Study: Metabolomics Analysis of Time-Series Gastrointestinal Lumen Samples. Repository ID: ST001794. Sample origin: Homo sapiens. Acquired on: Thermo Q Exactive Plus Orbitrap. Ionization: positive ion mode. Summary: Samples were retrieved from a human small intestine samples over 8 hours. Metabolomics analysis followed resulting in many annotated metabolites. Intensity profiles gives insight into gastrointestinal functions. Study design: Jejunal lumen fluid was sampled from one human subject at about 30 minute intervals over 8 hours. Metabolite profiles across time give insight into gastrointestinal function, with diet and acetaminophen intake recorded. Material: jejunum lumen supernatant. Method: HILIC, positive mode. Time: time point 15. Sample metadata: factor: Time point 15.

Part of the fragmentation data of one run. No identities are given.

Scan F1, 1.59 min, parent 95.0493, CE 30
- 67.055;44
- 95.049;100

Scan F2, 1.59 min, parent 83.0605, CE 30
- 56.050;2
- 83.061;100

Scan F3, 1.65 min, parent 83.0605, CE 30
- 56.050;2
- 83.061;100

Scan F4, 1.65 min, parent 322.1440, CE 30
- 160.194;43
- 228.273;42
- 277.086;100
- 301.244;44

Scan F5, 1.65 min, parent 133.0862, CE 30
- 53.459;22
- 62.283;23
- 63.005;20
- 78.506;23
- 88.787;22
- 89.060;100

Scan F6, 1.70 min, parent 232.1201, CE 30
- 110.060;12
- 152.071;100

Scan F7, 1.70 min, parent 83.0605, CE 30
- 56.050;2
- 83.061;100

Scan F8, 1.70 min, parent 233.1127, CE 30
- 110.060;4
- 111.064;10
- 152.071;11
- 153.074;100

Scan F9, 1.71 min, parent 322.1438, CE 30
- 57.385;23
- 63.793;24
- 75.136;26
- 85.791;24
- 187.602;28
- 197.166;100
- 277.085;46

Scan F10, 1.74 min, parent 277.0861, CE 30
- 52.417;22
- 58.146;23
- 88.026;24
- 88.708;22
- 94.309;25
- 107.182;22
- 140.977;22
- 196.526;100
- 196.548;79
- 259.101;26

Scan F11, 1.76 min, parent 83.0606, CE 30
- 56.050;2
- 83.061;100

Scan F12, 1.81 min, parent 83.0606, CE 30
- 56.050;2
- 83.061;100

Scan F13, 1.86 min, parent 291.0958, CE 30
- 291.096;100

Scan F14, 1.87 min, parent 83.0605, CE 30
- 56.050;2
- 83.061;100

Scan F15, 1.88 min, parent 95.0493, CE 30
- 67.055;44
- 95.049;100

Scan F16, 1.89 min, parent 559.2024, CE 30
- 291.096;100

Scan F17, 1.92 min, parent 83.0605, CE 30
- 56.050;2
- 83.061;100

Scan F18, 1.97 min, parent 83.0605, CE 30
- 56.050;2
- 83.061;100

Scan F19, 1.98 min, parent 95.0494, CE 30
- 67.055;23
- 95.050;100

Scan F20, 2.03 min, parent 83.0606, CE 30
- 56.050;2
- 83.061;100

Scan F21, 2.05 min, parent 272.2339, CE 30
- 89.118;6
- 100.112;35
- 209.165;12
- 227.176;100

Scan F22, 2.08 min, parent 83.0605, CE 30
- 56.050;2
- 83.061;100

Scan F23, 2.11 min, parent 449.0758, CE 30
- 145.028;4
- 163.039;100
- 242.996;23

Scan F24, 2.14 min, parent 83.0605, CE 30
- 56.050;2
- 83.060;100

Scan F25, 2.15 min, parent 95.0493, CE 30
- 67.054;29
- 95.050;100

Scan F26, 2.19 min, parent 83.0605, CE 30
- 56.050;2
- 83.061;100

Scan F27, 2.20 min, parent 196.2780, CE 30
- 81.070;73
- 84.045;95
- 95.086;100

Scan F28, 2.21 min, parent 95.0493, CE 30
- 67.054;27
- 95.049;100

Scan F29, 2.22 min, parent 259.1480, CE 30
- 106.141;76
- 127.040;78
- 130.012;74
- 259.151;100

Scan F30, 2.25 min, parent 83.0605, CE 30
- 56.050;2
- 83.061;100

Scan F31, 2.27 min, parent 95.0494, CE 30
- 67.054;33
- 95.050;100

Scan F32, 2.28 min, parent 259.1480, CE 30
- 50.933;60
- 58.952;66
- 176.963;60
- 259.145;100

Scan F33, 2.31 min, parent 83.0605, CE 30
- 56.050;2
- 83.061;100

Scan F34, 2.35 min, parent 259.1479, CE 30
- 58.065;100
- 64.957;25
- 114.092;98
- 142.087;44
- 142.123;47
- 199.832;26
- 205.180;27
- 223.266;26

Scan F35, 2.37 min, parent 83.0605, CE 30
- 56.050;2
- 83.060;100

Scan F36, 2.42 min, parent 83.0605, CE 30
- 56.050;2
- 83.061;100

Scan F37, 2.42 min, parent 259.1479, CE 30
- 58.971;21
- 94.095;23
- 142.123;100
- 239.291;22
- 259.145;35

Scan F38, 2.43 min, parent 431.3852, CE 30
- 70.065;100
- 71.069;25
- 81.070;100
- 95.085;30
- 147.045;45
- 163.148;33
- 198.775;86
- 246.165;32

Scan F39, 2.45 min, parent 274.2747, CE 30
- 274.073;6
- 274.107;4
- 274.145;2
- 274.275;100
- 308.426;2
- 336.537;1
- 437.254;2
- 720.657;2
- 1373.547;2
- 1790.439;2

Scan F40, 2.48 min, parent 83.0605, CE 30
- 56.050;2
- 83.061;100

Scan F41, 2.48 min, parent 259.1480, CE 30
- 82.055;68
- 88.926;56
- 107.026;63
- 142.122;87
- 259.145;100

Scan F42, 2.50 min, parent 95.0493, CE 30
- 67.054;29
- 95.049;100

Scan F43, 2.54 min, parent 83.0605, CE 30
- 56.050;2
- 83.060;100

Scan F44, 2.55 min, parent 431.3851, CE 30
- 57.958;30
- 70.065;53
- 81.070;100
- 83.086;49
- 95.086;42
- 109.101;38
- 184.202;33
- 368.181;32
- 388.214;37

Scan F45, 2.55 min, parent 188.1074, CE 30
- 144.081;1
- 188.107;100

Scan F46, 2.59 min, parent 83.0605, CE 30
- 56.050;2
- 83.061;100

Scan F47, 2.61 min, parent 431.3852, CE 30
- 70.066;72
- 83.086;54
- 95.086;100
- 107.085;59
- 121.103;58
- 147.813;54
- 171.909;59
- 228.196;67
- 317.359;52

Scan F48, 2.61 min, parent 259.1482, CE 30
- 160.076;88
- 196.845;55
- 259.144;100

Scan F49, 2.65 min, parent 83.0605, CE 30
- 56.050;2
- 83.061;100

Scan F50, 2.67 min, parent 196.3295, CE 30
- 81.070;66
- 84.045;100
- 95.086;80

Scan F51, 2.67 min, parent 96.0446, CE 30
- 79.042;28
- 96.045;100

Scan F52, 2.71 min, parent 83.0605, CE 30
- 56.050;2
- 83.061;100

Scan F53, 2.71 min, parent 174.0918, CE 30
- 174.092;100
- 174.127;3

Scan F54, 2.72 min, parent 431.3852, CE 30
- 81.070;71
- 83.086;73
- 95.086;100
- 112.997;41
- 122.093;58
- 131.086;52

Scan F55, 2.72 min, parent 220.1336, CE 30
- 95.050;2
- 96.052;1
- 100.934;1
- 120.081;2
- 141.001;2
- 142.004;2
- 148.113;1
- 201.076;1
- 220.134;100

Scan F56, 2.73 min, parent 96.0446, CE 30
- 79.042;27
- 96.045;100

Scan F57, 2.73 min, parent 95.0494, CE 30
- 67.055;24
- 95.049;100

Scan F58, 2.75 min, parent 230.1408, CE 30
- 58.065;2
- 124.087;3
- 148.088;2
- 187.100;2
- 208.931;2
- 230.141;100

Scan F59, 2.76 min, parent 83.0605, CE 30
- 56.050;2
- 83.061;100

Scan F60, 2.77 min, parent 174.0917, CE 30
- 174.055;1
- 174.092;100
- 174.127;1

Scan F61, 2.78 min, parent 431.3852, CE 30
- 67.054;42
- 81.070;100
- 95.086;49
- 145.151;31
- 163.149;37
- 164.922;33
- 304.190;34
- 313.896;33
- 360.264;31

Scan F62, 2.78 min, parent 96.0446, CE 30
- 79.042;26
- 96.045;100

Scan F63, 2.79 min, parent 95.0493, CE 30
- 67.055;71
- 95.049;100

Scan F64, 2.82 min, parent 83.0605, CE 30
- 56.050;2
- 83.061;100

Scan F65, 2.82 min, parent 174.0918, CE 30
- 174.055;1
- 174.092;100
- 174.127;4
- 174.185;1

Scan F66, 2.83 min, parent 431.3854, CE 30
- 68.039;44
- 81.070;100
- 83.086;72
- 95.086;89
- 173.133;72
- 175.147;50
- 228.195;62
- 341.220;56

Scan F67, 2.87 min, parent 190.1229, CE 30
- 190.069;1
- 190.123;100

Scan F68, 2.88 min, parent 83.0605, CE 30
- 56.050;2
- 83.061;100

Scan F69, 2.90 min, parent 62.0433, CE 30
- 62.037;58
- 62.043;100

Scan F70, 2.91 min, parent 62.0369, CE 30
- 62.037;62
- 62.043;100

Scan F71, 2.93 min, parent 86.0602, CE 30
- 74.365;2
- 86.060;100

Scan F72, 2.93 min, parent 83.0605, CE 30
- 56.050;2
- 83.061;100

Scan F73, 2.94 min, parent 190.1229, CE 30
- 190.090;2
- 190.123;100

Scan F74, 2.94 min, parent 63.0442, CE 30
- 52.167;1
- 56.880;1
- 59.411;1
- 63.044;100

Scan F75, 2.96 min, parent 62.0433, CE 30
- 62.037;70
- 62.043;100

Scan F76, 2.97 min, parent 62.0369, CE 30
- 62.037;70
- 62.043;100

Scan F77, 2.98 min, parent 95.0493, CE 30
- 67.054;22
- 95.049;100

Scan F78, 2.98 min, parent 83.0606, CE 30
- 56.050;2
- 83.061;100

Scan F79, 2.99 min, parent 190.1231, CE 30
- 54.065;1
- 61.964;1
- 190.123;100

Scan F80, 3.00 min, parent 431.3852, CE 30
- 81.070;100
- 97.102;74
- 267.202;77
- 284.710;70

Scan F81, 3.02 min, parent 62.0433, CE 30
- 62.037;73
- 62.043;100

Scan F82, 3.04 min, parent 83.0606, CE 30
- 56.050;2
- 83.061;100

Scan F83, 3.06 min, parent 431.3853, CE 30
- 81.070;100
- 83.086;49
- 89.097;41
- 95.086;74
- 109.102;52
- 135.827;47
- 397.736;42

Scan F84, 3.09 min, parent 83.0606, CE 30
- 56.050;2
- 83.061;100

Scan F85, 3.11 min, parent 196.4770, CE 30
- 81.070;89
- 84.045;100
- 95.086;100

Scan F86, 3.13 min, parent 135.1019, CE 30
- 68.277;23
- 73.065;29
- 84.525;24
- 89.267;25
- 90.232;24
- 135.100;100

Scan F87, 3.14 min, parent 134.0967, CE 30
- 55.790;2
- 56.882;2
- 80.092;2
- 134.097;100

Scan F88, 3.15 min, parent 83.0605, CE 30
- 56.050;2
- 83.061;100

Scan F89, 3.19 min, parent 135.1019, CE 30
- 73.065;39
- 87.133;22
- 135.100;100

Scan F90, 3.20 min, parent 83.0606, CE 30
- 56.050;2
- 83.060;100

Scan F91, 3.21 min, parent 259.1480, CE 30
- 214.108;100
- 259.150;31

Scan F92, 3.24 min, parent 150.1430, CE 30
- 60.081;9
- 91.069;100
- 150.143;28

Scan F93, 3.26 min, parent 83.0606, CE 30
- 56.050;2
- 83.061;100

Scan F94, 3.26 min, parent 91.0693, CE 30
- 58.774;2
- 60.749;2
- 91.069;100

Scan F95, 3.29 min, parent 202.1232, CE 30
- 104.932;1
- 143.070;50
- 202.124;100

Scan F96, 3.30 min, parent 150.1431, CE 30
- 60.081;9
- 91.069;100
- 150.143;28

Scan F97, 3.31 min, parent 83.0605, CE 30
- 56.050;2
- 83.061;100

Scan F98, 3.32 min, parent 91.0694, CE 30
- 91.069;100

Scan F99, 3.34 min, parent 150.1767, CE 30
- 60.081;9
- 91.069;100

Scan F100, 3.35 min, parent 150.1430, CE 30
- 60.081;9
- 91.069;100
- 150.143;30
